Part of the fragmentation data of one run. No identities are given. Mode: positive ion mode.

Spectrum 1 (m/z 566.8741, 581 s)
55.9860; 65 | 91.0050; 61 | 117.9393; 57 | 156.9857; 55 | 158.9613; 260 | 213.0756; 104 | 226.9450; 999 | 228.9503; 85 | 263.1198; 59 | 286.1895; 71 | 294.1686; 59 | 294.9401; 71 | 309.1923; 60 | 392.8502; 60

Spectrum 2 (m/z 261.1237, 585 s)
71.9980; 93 | 97.9956; 99 | 146.0571; 323 | 147.0668; 148 | 162.0508; 200 | 175.0574; 999 | 175.2056; 93 | 176.0597; 204 | 180.8122; 101 | 188.0648; 193 | 200.1035; 99 | 248.1234; 138 | 261.1199; 384 | 261.1240; 161

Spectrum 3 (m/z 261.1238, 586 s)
94.0547; 83 | 133.9932; 76 | 134.0807; 88 | 146.0532; 176 | 147.0673; 129 | 159.0695; 94 | 174.0447; 79 | 174.8471; 75 | 175.0576; 999 | 176.0609; 195 | 188.0652; 266 | 189.0864; 105 | 228.8048; 80 | 261.1263; 257

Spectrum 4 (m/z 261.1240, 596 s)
86.8747; 120 | 132.0433; 102 | 133.0463; 113 | 141.0486; 109 | 146.0573; 273 | 175.0569; 999 | 176.0623; 229 | 188.0601; 111 | 189.0608; 113 | 234.1277; 105 | 237.1198; 105 | 245.1158; 107 | 247.1242; 122 | 261.1248; 369

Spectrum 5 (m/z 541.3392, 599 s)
85.1151; 70 | 181.0450; 74 | 242.9161; 66 | 303.1781; 62 | 344.0119; 67 | 373.1611; 110 | 380.8326; 67 | 400.7626; 64 | 413.3107; 65 | 478.2867; 63 | 507.4992; 70 | 516.6180; 78 | 539.3361; 64 | 541.3382; 999

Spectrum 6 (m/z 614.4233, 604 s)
140.9518; 35 | 158.9582; 26 | 226.9408; 50 | 254.9567; 24 | 299.9967; 24 | 343.1197; 29 | 363.8197; 28 | 390.1786; 35 | 391.1961; 27 | 393.2997; 26 | 481.4150; 25 | 502.2994; 169 | 503.3017; 79 | 614.4247; 999

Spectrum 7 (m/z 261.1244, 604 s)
106.0545; 88 | 136.1059; 98 | 146.0563; 154 | 147.0649; 208 | 158.0567; 71 | 171.9816; 72 | 175.0565; 999 | 176.0622; 267 | 177.0686; 87 | 188.0635; 210 | 230.0883; 84 | 234.1003; 78 | 258.1426; 105 | 261.1280; 147

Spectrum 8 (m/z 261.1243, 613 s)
74.9491; 71 | 104.0444; 60 | 120.0766; 65 | 130.0624; 68 | 146.0566; 74 | 147.0622; 125 | 175.0574; 999 | 176.0611; 123 | 188.0659; 181 | 189.0700; 91 | 220.0949; 59 | 237.0065; 63 | 248.1193; 88 | 261.1252; 72

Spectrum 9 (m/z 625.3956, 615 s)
173.0736; 117 | 216.9150; 89 | 221.8542; 47 | 226.9429; 77 | 313.1720; 71 | 314.1751; 64 | 335.2105; 999 | 336.2120; 284 | 337.2123; 67 | 385.1912; 333 | 386.1935; 66 | 387.1907; 62 | 390.7045; 44 | 625.3962; 67

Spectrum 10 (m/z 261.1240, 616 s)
86.0056; 68 | 108.9624; 98 | 146.0570; 147 | 147.0626; 148 | 148.1760; 71 | 175.0580; 999 | 176.0605; 255 | 185.1656; 90 | 188.0648; 308 | 189.0746; 148 | 203.0772; 73 | 220.1067; 71 | 245.1176; 94 | 261.1274; 274

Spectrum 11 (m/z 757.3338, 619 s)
158.9586; 208 | 224.9550; 116 | 226.9454; 429 | 226.9732; 130 | 227.9541; 233 | 229.1539; 111 | 313.1698; 267 | 314.1716; 172 | 516.3649; 109 | 532.4570; 139 | 543.3299; 107 | 553.3778; 999 | 554.3747; 608 | 755.4989; 122

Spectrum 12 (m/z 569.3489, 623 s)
81.8692; 78 | 114.0938; 93 | 158.1867; 116 | 158.9577; 284 | 173.0762; 72 | 180.1175; 87 | 182.0097; 87 | 193.9779; 86 | 226.9457; 999 | 272.1985; 81 | 359.1531; 81 | 390.8579; 123 | 565.6183; 79 | 567.4221; 79

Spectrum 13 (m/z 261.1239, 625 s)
92.0554; 116 | 146.0586; 122 | 147.0627; 273 | 175.0565; 999 | 176.0588; 184 | 182.0661; 130 | 188.0629; 147 | 189.0739; 211 | 208.0994; 110 | 222.1238; 112 | 233.1092; 124 | 245.1059; 159 | 248.1161; 180 | 261.1252; 217

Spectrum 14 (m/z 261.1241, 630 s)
147.0626; 126 | 148.0664; 123 | 173.0736; 71 | 174.8918; 75 | 175.0578; 999 | 176.0592; 71 | 186.0761; 74 | 188.0644; 83 | 190.0668; 74 | 200.1091; 80 | 244.1111; 90 | 246.1145; 127 | 255.9645; 97 | 261.1232; 236

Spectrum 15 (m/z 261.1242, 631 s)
118.0646; 93 | 133.0486; 131 | 135.0868; 75 | 147.0644; 292 | 148.0743; 96 | 158.0566; 87 | 173.0998; 92 | 175.0585; 999 | 176.0647; 135 | 188.0647; 168 | 189.1411; 68 | 193.8449; 72 | 234.0912; 74 | 248.1257; 145

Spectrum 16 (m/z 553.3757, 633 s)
226.9462; 24 | 263.1892; 109 | 312.1648; 24 | 313.1717; 999 | 314.1747; 197 | 315.1696; 68 | 316.1727; 23 | 551.3412; 31 | 553.3736; 199

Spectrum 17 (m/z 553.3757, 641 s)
110.8642; 39 | 208.9611; 48 | 226.9445; 154 | 263.1891; 175 | 281.3378; 43 | 309.2762; 39 | 312.1662; 67 | 313.1723; 999 | 314.1756; 184 | 315.1783; 79 | 336.9213; 46 | 485.4237; 42 | 551.3383; 48 | 553.3740; 428

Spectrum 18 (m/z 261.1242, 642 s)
106.9742; 89 | 168.9251; 112 | 175.0573; 999 | 176.0637; 225 | 188.0662; 305 | 189.0714; 90 | 190.0805; 99 | 195.0987; 106 | 217.7787; 102 | 234.1094; 99 | 236.1193; 90 | 248.1201; 90 | 255.7449; 94 | 261.1254; 434

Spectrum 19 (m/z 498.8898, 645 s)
126.0633; 65 | 158.9595; 999 | 187.8303; 71 | 210.1561; 70 | 226.9453; 984 | 230.9459; 73 | 265.9570; 79 | 304.8983; 65 | 445.2311; 73 | 496.3174; 134 | 496.3943; 84 | 496.8170; 88 | 496.8464; 76 | 497.3297; 106

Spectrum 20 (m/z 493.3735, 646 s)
134.8534; 143 | 156.9458; 111 | 158.9573; 100 | 217.0806; 122 | 269.1295; 493 | 287.0650; 99 | 311.2627; 111 | 357.1242; 106 | 381.2506; 999 | 382.2545; 236 | 383.2602; 111 | 472.2246; 102 | 481.4369; 109 | 493.3737; 610

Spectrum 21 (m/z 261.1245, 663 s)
56.0054; 122 | 60.9274; 116 | 87.8731; 112 | 130.0586; 111 | 146.0554; 223 | 147.0608; 223 | 175.0568; 999 | 176.0624; 137 | 177.0580; 111 | 188.0683; 193 | 233.0971; 142 | 244.1825; 129 | 247.1239; 253 | 261.1218; 285

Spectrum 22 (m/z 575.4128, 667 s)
121.0944; 63 | 130.9849; 58 | 155.0627; 59 | 193.1173; 74 | 227.9541; 60 | 239.9676; 62 | 264.0983; 61 | 264.1920; 69 | 463.2878; 233 | 464.2984; 84 | 504.2513; 53 | 531.6403; 59 | 573.3871; 62 | 575.4108; 999

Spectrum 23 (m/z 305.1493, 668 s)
120.0744; 142 | 162.9883; 111 | 163.8859; 50 | 188.0648; 95 | 212.2344; 154 | 224.1025; 111 | 229.9043; 69 | 272.1526; 147 | 274.1249; 116 | 285.0197; 66 | 290.1670; 123 | 303.1815; 130 | 305.1471; 999

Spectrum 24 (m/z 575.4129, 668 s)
141.0486; 96 | 232.8815; 84 | 247.1942; 96 | 353.1135; 96 | 362.2053; 110 | 371.1520; 116 | 432.1460; 75 | 435.8463; 73 | 463.2925; 151 | 464.2893; 139 | 512.6653; 76 | 555.5029; 78 | 573.4363; 100 | 575.4140; 999

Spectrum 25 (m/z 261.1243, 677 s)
61.9658; 72 | 91.0487; 96 | 126.0336; 74 | 158.0546; 72 | 175.0574; 999 | 176.0633; 92 | 188.0650; 81 | 208.9008; 71 | 217.1041; 76 | 231.2392; 83 | 245.1221; 76 | 246.1170; 86 | 247.1116; 129 | 261.1249; 239

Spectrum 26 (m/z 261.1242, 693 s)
67.0156; 133 | 146.0592; 186 | 147.0646; 227 | 162.0493; 214 | 175.0586; 999 | 176.0753; 208 | 187.0510; 129 | 188.0676; 114 | 189.0689; 210 | 220.1008; 116 | 239.1302; 116 | 245.1142; 127 | 246.1145; 127 | 247.1129; 111

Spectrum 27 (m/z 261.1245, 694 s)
93.0505; 122 | 104.0485; 124 | 147.0643; 126 | 159.0685; 128 | 175.0567; 999 | 176.0598; 406 | 182.1037; 141 | 189.0665; 143 | 198.1247; 141 | 198.2536; 130 | 235.1118; 171 | 245.1076; 124 | 246.0996; 216 | 247.1192; 145

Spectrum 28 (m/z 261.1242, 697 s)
118.0689; 126 | 130.0668; 174 | 146.0554; 119 | 147.0646; 183 | 151.9478; 142 | 160.1113; 149 | 170.0567; 119 | 175.0575; 999 | 176.0588; 183 | 188.0664; 247 | 232.1057; 140 | 245.1135; 128 | 247.1215; 199 | 261.1233; 144

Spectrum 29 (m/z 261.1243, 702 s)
147.0688; 478 | 159.0710; 190 | 160.9480; 187 | 175.0564; 999 | 176.0625; 392 | 177.0612; 194 | 180.9486; 252 | 188.0683; 327 | 188.1166; 183 | 189.0727; 345 | 248.1187; 241 | 254.9345; 212 | 259.1214; 198 | 261.1246; 561

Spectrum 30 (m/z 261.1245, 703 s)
134.0531; 133 | 146.0554; 248 | 161.0414; 120 | 161.7944; 135 | 175.0573; 999 | 176.0601; 225 | 188.0644; 545 | 189.0728; 135 | 203.1424; 120 | 230.0913; 111 | 233.1092; 141 | 245.1165; 120 | 248.1266; 122 | 261.1264; 459

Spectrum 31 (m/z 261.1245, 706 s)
106.0258; 137 | 119.1043; 130 | 146.0551; 205 | 147.0672; 140 | 151.0248; 155 | 162.0501; 146 | 173.0726; 133 | 175.0568; 999 | 176.0646; 227 | 188.0663; 241 | 231.1031; 140 | 247.1255; 149 | 248.1239; 128 | 261.1223; 236

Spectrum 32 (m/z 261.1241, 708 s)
49.9083; 115 | 65.9953; 168 | 106.0607; 145 | 118.0603; 119 | 133.0475; 119 | 146.0568; 244 | 147.0630; 200 | 175.0575; 999 | 176.0627; 139 | 188.0615; 339 | 189.0699; 121 | 202.1429; 135 | 218.0811; 113 | 261.1249; 583

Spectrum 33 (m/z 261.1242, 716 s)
134.8419; 105 | 147.0611; 142 | 162.0526; 120 | 175.0573; 999 | 176.0590; 105 | 188.0708; 149 | 188.1330; 135 | 189.0710; 245 | 202.1514; 118 | 236.0979; 111 | 246.1135; 107 | 248.1278; 149 | 256.8021; 155 | 261.1217; 208

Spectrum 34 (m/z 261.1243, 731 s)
96.1223; 136 | 175.0585; 999 | 176.0648; 294 | 177.0520; 148 | 188.0621; 178 | 189.0721; 139 | 191.9719; 136 | 192.0766; 136 | 214.9436; 141 | 234.1064; 161 | 245.1096; 146 | 246.1228; 141 | 248.1257; 329 | 261.1247; 680

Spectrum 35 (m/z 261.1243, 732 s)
91.9162; 141 | 109.0704; 137 | 134.9967; 121 | 147.0621; 123 | 153.0506; 125 | 156.0724; 139 | 175.0580; 999 | 176.0617; 315 | 188.0610; 144 | 200.1091; 114 | 219.0898; 130 | 245.0959; 119 | 248.1216; 244 | 261.1258; 235

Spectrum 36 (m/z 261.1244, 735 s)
74.9026; 168 | 80.9808; 166 | 100.9474; 173 | 106.0586; 160 | 147.0618; 280 | 149.0999; 166 | 166.1933; 155 | 173.7992; 135 | 175.0154; 202 | 175.0568; 999 | 176.0641; 267 | 188.0656; 316 | 245.1128; 272 | 261.1235; 305

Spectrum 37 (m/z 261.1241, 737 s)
152.0630; 225 | 175.0576; 999 | 176.0614; 336 | 186.0479; 237 | 188.0610; 315 | 189.0717; 221 | 202.1203; 258 | 234.1009; 217 | 236.1071; 221 | 245.1096; 430 | 247.1204; 356 | 248.1521; 307 | 255.7481; 213 | 261.1253; 422

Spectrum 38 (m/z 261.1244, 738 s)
147.0625; 241 | 174.1088; 173 | 175.0572; 999 | 176.0653; 195 | 187.0542; 178 | 188.0643; 173 | 189.0699; 365 | 209.7699; 173 | 216.8550; 153 | 232.1051; 159 | 245.0735; 170 | 245.1167; 328 | 248.1274; 212 | 261.1250; 569

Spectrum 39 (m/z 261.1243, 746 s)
106.0320; 120 | 120.1180; 139 | 146.0565; 189 | 154.9463; 124 | 159.8371; 119 | 175.0564; 999 | 176.0247; 124 | 176.0632; 204 | 188.0633; 363 | 190.0723; 126 | 216.1468; 117 | 245.1223; 132 | 248.1239; 126 | 261.1265; 293

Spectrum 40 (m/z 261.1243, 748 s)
93.0505; 124 | 138.8415; 135 | 146.0563; 155 | 147.0616; 185 | 165.9549; 133 | 167.0432; 141 | 168.0421; 148 | 175.0560; 999 | 176.0598; 424 | 190.0833; 150 | 231.1092; 122 | 247.0129; 133 | 248.1248; 250 | 261.1231; 222

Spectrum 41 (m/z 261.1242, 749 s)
69.0235; 134 | 127.8623; 104 | 144.0766; 102 | 147.0623; 245 | 159.0911; 104 | 175.0585; 999 | 176.0607; 107 | 188.0666; 179 | 189.0645; 99 | 222.1238; 121 | 225.0146; 101 | 232.1021; 121 | 249.1307; 114 | 261.1272; 411

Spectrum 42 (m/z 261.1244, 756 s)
93.9544; 208 | 144.0742; 155 | 147.0618; 455 | 148.0937; 158 | 159.0685; 166 | 175.0557; 999 | 176.0637; 386 | 188.0641; 394 | 195.0820; 155 | 229.0817; 164 | 246.1099; 172 | 247.1286; 158 | 248.1219; 272 | 261.1220; 696

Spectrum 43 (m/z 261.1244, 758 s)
55.9473; 158 | 137.0427; 191 | 146.0578; 166 | 147.0667; 161 | 162.0551; 307 | 164.0999; 180 | 174.0484; 161 | 175.0567; 999 | 177.0686; 293 | 188.0637; 354 | 189.0771; 280 | 245.1138; 194 | 248.1251; 161 | 261.1248; 246

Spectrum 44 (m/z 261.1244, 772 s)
146.0530; 103 | 158.0516; 103 | 175.0583; 999 | 176.0637; 120 | 187.0487; 103 | 189.0699; 110 | 195.9999; 147 | 213.1395; 95 | 231.1001; 95 | 233.1062; 118 | 234.1125; 120 | 246.1139; 124 | 248.1230; 101 | 261.1242; 329

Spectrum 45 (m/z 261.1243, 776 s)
57.9118; 184 | 81.9898; 213 | 128.0468; 169 | 131.0600; 175 | 146.0537; 279 | 147.0650; 427 | 175.0587; 999 | 176.0598; 261 | 183.0954; 190 | 189.0710; 258 | 202.0835; 202 | 248.1176; 225 | 259.1101; 187 | 261.1240; 581

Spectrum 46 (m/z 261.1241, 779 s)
68.9722; 250 | 111.1408; 212 | 113.8856; 238 | 130.0578; 246 | 147.0615; 246 | 175.0596; 999 | 176.0600; 511 | 188.0598; 227 | 189.0672; 480 | 190.0778; 254 | 219.0927; 197 | 244.1184; 269 | 259.1502; 374 | 261.1261; 711

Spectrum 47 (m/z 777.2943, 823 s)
153.0642; 140 | 215.9889; 108 | 344.9958; 123 | 404.9957; 332 | 421.0291; 999 | 422.0312; 286 | 439.0463; 209 | 443.0514; 126 | 447.0396; 126 | 463.0765; 467 | 464.0744; 208 | 465.0793; 276 | 515.0704; 220 | 517.0624; 114

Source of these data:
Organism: Pseudomonas aeruginosa
MS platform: maXis
Study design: Crude extracts of Pseudomonas aeruginosa clinical isolates were profiled by LC-MS, with PAO1 reference strain runs and blanks included.
Extract: crude extract
Method: maXis
Strain: clinical isolate
Dataset: Pseudomonas aeruginosa clinic isolates crude extraction Dataset
